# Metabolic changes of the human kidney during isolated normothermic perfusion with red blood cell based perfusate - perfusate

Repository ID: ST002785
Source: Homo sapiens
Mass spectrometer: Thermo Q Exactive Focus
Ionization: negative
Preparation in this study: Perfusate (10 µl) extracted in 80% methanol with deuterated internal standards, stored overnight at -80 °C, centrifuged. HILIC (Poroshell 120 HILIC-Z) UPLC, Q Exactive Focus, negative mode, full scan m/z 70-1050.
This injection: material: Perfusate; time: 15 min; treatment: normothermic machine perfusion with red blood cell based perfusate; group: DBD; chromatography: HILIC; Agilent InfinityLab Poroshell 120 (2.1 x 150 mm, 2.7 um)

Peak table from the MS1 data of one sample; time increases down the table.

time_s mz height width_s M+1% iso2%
645 217.071 3.1e4 16 - -
646 244.939 6.6e4 5 - -
646 202.012 3.9e4 4 - -
646 203.092 3.9e4 12 - -
646 184.061 3.7e4 11 - -
646 202.945 3.7e4 31 - -
646 240.000 3.6e4 5 - -
646 200.949 3.5e4 7 - -
646 175.024 2.5e5 8 6 -
646 165.040 2.5e5 10 - -
646 205.035 1.8e5 8 9 -
646 247.039 6.0e4 6 - -
646 218.067 5.9e4 9 - -
646 119.000 4.8e4 3 - -
646 157.014 3.3e4 15 - -
646 138.970 1.4e5 6 - -
646 238.941 9.8e4 6 - -
646 189.040 8.2e4 11 - -
646 161.009 7.5e4 7 - -
646 249.098 3.5e4 10 - -
646 267.011 3.5e4 6 - -
647 202.035 1.4e5 8 - -
647 413.170 6.7e4 16 - -
647 461.077 2.3e5 5 17 -
647 202.072 1.4e5 11 - -
647 168.981 1.3e5 10 - -
647 182.996 1.2e5 14 - -
647 205.071 8.5e4 18 - -
647 551.090 8.5e4 5 22 -
647 420.099 6.3e4 5 - -
647 187.024 5.7e4 27 - -
647 160.025 5.3e4 5 - -
648 207.014 1.6e5 5 - -
648 460.080 5.5e4 5 - -
648 355.088 4.1e4 12 - -
648 361.110 3.2e4 14 - -
648 204.051 3.1e4 6 - -
648 561.147 2.7e5 7 22 -
648 385.095 1.1e5 18 - -
648 119.069 5.1e4 9 - -
649 146.065 1.5e5 14 - -
649 122.032 3.4e4 10 - -
649 294.976 3.2e4 5 - -
649 127.051 1.6e5 13 - -
649 453.101 1.1e5 10 19 -
649 497.127 8.2e4 6 - -
649 560.151 7.9e4 5 - -
649 455.120 3.2e4 10 - -
649 553.161 1.0e5 6 - -
649 118.999 5.2e4 4 - -
650 737.194 1.1e5 9 40 -
650 349.004 2.6e5 4 - -
650 531.011 7.9e4 10 17 104
650 646.187 5.0e4 11 - -
650 432.147 4.8e4 13 - -
650 481.083 4.3e4 7 - -
650 543.105 4.1e4 7 - -
650 384.098 3.2e4 12 - -
651 341.109 4.2e4 20 - -
651 125.900 3.6e4 5 - -
652 139.016 1.7e5 22 - -
652 75.008 5.1e4 9 - -
652 75.006 3.6e4 9 - -
652 455.035 3.1e4 9 - -
652 131.046 2.6e5 16 - -
652 379.085 1.5e5 17 20 -
652 140.986 3.4e4 1 - -
652 405.101 2.5e5 15 - -
652 175.013 1.3e5 12 - -
652 533.067 7.4e4 11 - -
653 201.077 3.5e4 9 - -
653 401.129 8.5e4 16 - -
654 722.201 1.9e5 12 - -
654 140.986 4.2e4 4 - -
654 472.051 3.6e4 10 - -
654 220.119 1.2e5 12 - -
654 146.082 3.4e4 10 - -
655 711.105 4.7e4 7 - -
655 125.900 3.2e4 5 - -
655 96.960 1.3e5 2 - -
655 993.188 3.6e4 9 - -
656 353.997 1.6e5 15 - -
656 357.285 7.9e4 7 - -
657 471.048 2.1e5 11 - -
657 635.086 1.1e5 10 - -
657 317.039 6.7e4 12 - -
657 356.927 5.8e4 8 - -
657 306.076 4.1e4 7 - -
657 406.104 3.6e4 15 - -
657 705.111 2.9e5 9 - -
657 173.081 1.9e5 14 - -
657 112.937 1.5e5 14 - -
657 369.982 1.5e5 10 - -
658 158.009 3.9e4 13 - -
658 159.077 1.8e5 17 - -
658 174.497 9.4e4 11 - -
658 187.061 3.8e4 32 - -
659 173.499 2.2e5 10 - -
659 218.067 5.5e4 13 - -
659 175.994 4.7e4 8 - -
660 129.038 3.3e4 14 - -
660 356.922 6.1e4 7 - -
660 102.056 5.1e4 10 - -
660 174.040 2.1e5 12 - -
660 696.009 1.2e5 8 - -
660 697.007 1.0e5 9 55 31
660 695.011 6.5e4 7 - -
660 370.979 5.1e4 11 - -
660 147.043 3.4e4 10 - -
660 496.051 3.3e4 5 - -
661 159.095 5.9e4 8 - -
661 125.900 3.6e4 7 - -
661 155.078 1.3e5 11 - -
661 112.098 8.1e4 6 - -
661 168.027 5.6e4 6 - -
661 316.540 5.4e4 8 - -
661 149.056 4.9e4 7 - -
661 156.087 1.4e5 9 - -
661 433.131 1.1e5 8 - -
661 139.080 9.5e4 12 - -
661 196.885 6.2e4 5 - -
661 494.055 5.7e4 6 - -
661 239.094 3.7e4 8 - -
661 122.032 3.5e4 2 - -
662 148.991 2.8e5 11 - -
662 194.927 1.8e5 4 - -
662 188.056 1.8e5 12 - -
662 344.005 1.0e5 10 - -
662 444.176 7.5e4 6 - -
662 216.853 7.4e4 23 - -
662 636.084 7.1e4 10 36 -
662 293.018 5.6e4 6 - -
662 138.074 4.8e4 6 - -
662 179.073 4.7e4 5 - -
662 505.100 4.1e4 7 - -
662 75.009 4.0e4 22 - -
662 315.254 4.0e4 45 - -
662 228.049 4.0e4 10 - -
662 96.986 3.6e4 4 - -
662 174.937 1.8e5 11 - -
662 274.824 6.9e4 8 - -
662 252.914 3.3e4 4 - -
662 174.994 1.3e5 10 15 -
662 445.968 7.0e4 7 - -
663 634.087 1.1e5 10 - -
663 282.961 4.5e4 7 - -
663 272.866 3.9e4 4 - -
663 270.868 3.2e4 4 - -
663 368.984 1.4e5 11 - -
663 117.056 3.9e4 55 - -
663 302.005 3.6e4 10 - -
663 446.965 5.3e4 7 - -
664 140.986 5.0e4 9 - -
664 317.539 3.4e4 11 - -
664 96.977 3.3e4 11 - -
664 444.970 1.2e5 7 - -
664 288.083 4.0e4 14 - -
665 201.025 1.1e5 9 - -
665 115.040 1.8e5 39 - -
665 677.038 1.1e5 6 - -
665 649.192 6.2e4 13 - -
665 157.523 3.5e4 7 - -
665 118.942 3.4e4 10 - -
665 147.030 2.8e5 15 - -
665 384.045 2.6e5 10 13 -
665 678.037 7.6e4 7 - -
665 393.661 6.2e4 9 - -
665 335.035 5.9e4 7 - -
665 178.963 4.2e4 8 - -
666 411.019 9.5e4 6 - -
666 671.161 6.3e4 6 - -
666 679.034 5.9e4 5 - -
666 97.959 4.0e4 8 - -
666 98.956 1.8e5 11 - -
666 391.056 1.0e5 11 - -
666 487.128 8.9e4 6 - -
666 119.000 5.6e4 17 - -
666 600.137 5.2e4 6 - -
666 103.040 1.8e5 40 - -
666 247.093 1.6e5 13 - -
666 476.083 1.3e5 7 18 -
666 98.964 3.6e4 9 - -
667 329.185 5.1e4 5 - -
667 164.067 3.9e4 7 - -
667 115.004 9.9e4 11 - -
668 157.021 2.6e5 7 - -
668 643.088 1.1e5 7 - -
668 147.066 1.1e5 135 - -
668 159.066 1.1e5 19 - -
668 338.016 7.3e4 6 - -
668 321.542 5.2e4 6 56 -
668 159.939 5.1e4 10 - -
668 134.054 3.3e4 20 - -
668 687.139 2.9e5 12 29 -
668 165.009 1.3e5 12 - -
668 334.026 1.0e5 11 - -
668 328.871 7.3e4 9 - -
668 294.091 7.2e4 13 - -
668 508.086 4.9e4 4 - -
668 140.986 4.2e4 4 - -
668 299.565 4.1e4 7 - -
668 343.066 1.6e5 11 28 -
668 583.173 6.4e4 10 - -
668 358.143 4.9e4 7 - -
668 487.062 3.9e4 19 - -
669 118.023 3.6e4 12 - -
669 486.060 3.4e4 8 71 -
669 321.040 1.3e5 6 - -
669 168.006 6.4e4 6 - -
669 163.955 5.0e4 13 - -
669 465.995 6.5e4 13 - -
669 467.993 6.0e4 16 - -
669 160.935 4.0e4 14 - -
669 371.119 3.7e4 16 - -
670 159.114 5.7e4 12 - -
670 644.091 3.9e4 6 - -
670 161.045 2.2e5 17 - -
670 101.024 1.7e5 39 - -
670 98.967 5.2e4 16 - -
670 122.033 4.7e4 11 - -
670 96.986 3.5e4 6 - -
671 163.025 2.8e5 31 - -
671 352.015 6.8e4 10 - -
671 291.219 6.8e4 12 - -
671 203.103 4.7e4 12 - -
671 88.012 4.1e4 31 - -
671 265.148 3.6e4 13 - -
671 689.143 3.2e4 8 - -
671 340.021 5.8e4 6 - -
671 140.986 4.1e4 3 - -
671 114.934 3.5e4 13 - -
671 722.067 3.4e4 8 - -
671 311.018 6.9e4 12 - -
671 119.070 5.5e4 13 - -
671 169.975 5.2e4 11 - -
671 212.005 3.8e4 11 - -
672 411.033 4.1e4 11 - -
672 165.509 4.1e4 6 - -
672 472.573 1.3e5 8 39 -
672 681.047 4.4e4 8 - -
672 366.985 4.4e4 11 - -
672 494.048 1.8e5 5 41 -
672 217.003 1.7e5 18 - -
672 721.065 1.3e5 9 - -
672 646.255 5.7e4 11 30 -
672 393.043 5.0e4 9 - -
672 77.298 4.2e4 10 - -
672 460.082 3.3e4 12 - -
673 273.073 1.1e5 12 - -
673 425.016 1.0e5 10 - -
673 337.019 9.5e4 11 - -
673 504.994 7.1e4 10 - -
673 332.027 7.0e4 11 - -
673 377.024 5.0e4 5 - -
673 187.072 4.6e4 18 - -
673 165.515 4.4e4 13 - -
673 369.060 3.8e4 10 - -
673 946.143 3.4e4 10 - -
673 308.552 3.2e4 11 - -
673 244.001 5.7e4 12 - -
673 146.053 3.9e4 10 - -
673 164.510 1.2e5 12 - -
673 122.032 5.2e4 1 - -
674 290.951 8.0e4 13 - -
674 88.040 7.9e4 4 - -
674 166.509 5.7e4 11 - -
674 638.095 4.3e4 8 - -
674 131.035 2.2e5 12 - -
674 308.054 9.1e4 10 - -
674 122.024 3.7e4 38 - -
674 160.061 7.8e4 14 - -
674 329.185 6.2e4 3 - -
674 291.212 6.2e4 4 - -
674 581.114 3.9e4 7 - -
675 423.038 7.8e4 16 - -
675 92.974 4.6e4 17 - -
675 125.900 3.3e4 10 - -
675 130.948 1.4e5 18 - -
675 422.044 3.3e4 15 - -
676 88.040 6.9e4 26 - -
676 421.041 2.6e5 14 - -
676 580.162 4.4e4 6 - -
677 386.039 5.5e4 10 - -
677 175.036 4.6e4 11 - -
678 142.996 6.6e4 31 - -
678 833.194 6.6e4 10 - -
678 187.024 4.3e4 18 - -
678 416.597 1.3e5 11 - -
678 96.986 3.2e4 5 - -
679 122.907 8.4e4 14 - -
679 418.031 1.3e5 10 18 -
680 615.174 3.5e4 33 - -
680 646.185 4.2e4 14 - -
680 154.062 1.5e5 25 - -
680 140.917 1.3e5 14 - -
680 126.056 5.6e4 12 - -
680 123.027 5.6e4 26 - -
680 142.979 4.3e4 17 - -
680 417.098 4.2e4 12 - -
680 122.033 3.9e4 5 - -
681 229.011 2.5e5 13 - -
681 171.006 2.1e5 14 - -
681 461.980 1.8e5 9 16 99
681 125.900 3.3e4 4 - -
681 420.027 4.4e4 9 - -
681 585.164 4.3e4 11 - -
682 287.081 2.8e5 59 - -
682 78.959 6.5e4 3 - -
682 124.040 6.4e4 145 - -
682 226.072 3.8e4 11 - -
682 506.169 3.3e4 11 - -
682 96.976 9.9e4 22 - -
682 190.035 8.5e4 11 - -
683 539.138 4.9e4 9 - -
684 790.243 1.4e5 11 37 27
684 549.166 8.4e4 11 25 -
684 566.157 7.9e4 7 28 -
684 191.056 6.9e4 33 - -
684 1007.321 6.1e4 8 39 -
684 458.070 5.4e4 13 - -
684 525.143 4.1e4 11 - -
684 322.055 3.5e4 35 - -
684 668.178 3.3e4 8 - -
684 861.266 2.0e5 9 32 -
684 221.066 5.3e4 19 - -
684 168.990 7.5e4 16 - -
685 316.116 1.5e5 9 - -
685 331.114 3.5e4 9 - -
685 304.067 3.2e4 19 - -
685 119.069 5.2e4 12 - -
685 96.977 3.8e4 18 - -
685 110.985 7.3e4 17 - -
685 140.986 4.7e4 12 - -
687 371.082 6.8e4 20 - -
687 555.153 6.1e4 27 - -
687 119.001 5.1e4 14 - -
687 76.970 4.4e4 35 - -
687 214.048 7.3e4 13 - -
688 225.008 4.2e4 7 - -
688 348.103 1.4e5 71 - -
688 427.007 5.6e4 9 - -
688 196.976 3.0e5 10 - -
688 210.991 5.8e4 18 - -
689 373.065 7.3e4 10 - -
689 147.946 3.3e4 72 - -
689 271.093 1.5e5 9 - -
689 189.088 6.3e4 8 - -
689 228.876 4.9e4 21 - -
689 431.016 3.6e4 8 - -
691 158.993 1.5e5 13 - -
691 272.826 6.0e4 22 - -
691 157.087 5.9e4 29 - -
691 311.085 5.3e4 10 - -
691 125.900 3.3e4 3 - -
691 386.049 1.5e5 8 12 -
691 289.033 1.1e5 11 - -
691 723.198 7.5e4 10 - -
691 576.189 4.5e4 10 - -
691 232.998 3.4e4 11 - -
691 315.041 8.4e4 13 - -
691 272.876 4.1e4 6 - -
692 290.088 2.0e5 10 - -
692 216.853 1.2e5 8 - -
692 168.050 9.6e4 74 - -
692 390.064 4.6e4 9 - -
692 159.077 4.6e4 3 - -
692 210.028 4.4e4 9 - -
692 306.082 4.0e4 9 - -
692 189.004 3.9e4 19 - -
692 232.979 3.5e4 23 - -
692 156.001 2.4e5 205 - -
692 275.872 3.2e4 4 - -
692 204.015 3.1e4 5 - -
692 175.024 1.4e5 12 - -
692 195.905 8.5e4 7 - -
692 95.980 8.1e4 33 - -
692 246.950 6.8e4 8 - -
692 157.005 6.0e4 198 - -
692 100.985 5.5e4 24 - -
693 98.972 1.5e5 19 - -
693 210.910 3.8e4 8 - -
693 99.006 2.8e5 42 - -
693 254.913 1.9e5 5 - -
693 274.872 1.7e5 5 - -
693 98.974 1.0e5 13 - -
693 456.084 8.5e4 8 27 -
693 198.893 4.3e4 6 - -
693 175.946 4.1e4 8 - -
693 270.877 4.0e4 8 - -
693 384.055 3.8e4 9 - -
693 314.880 3.2e4 4 - -
693 216.928 8.7e4 7 - -
693 167.983 7.3e4 30 - -
693 140.986 5.5e4 9 - -
693 238.918 4.9e4 4 - -
693 388.084 4.8e4 8 - -
693 268.916 3.3e4 11 - -
693 356.999 3.3e4 5 - -
693 463.066 3.3e4 5 - -
694 156.005 1.2e5 201 - -
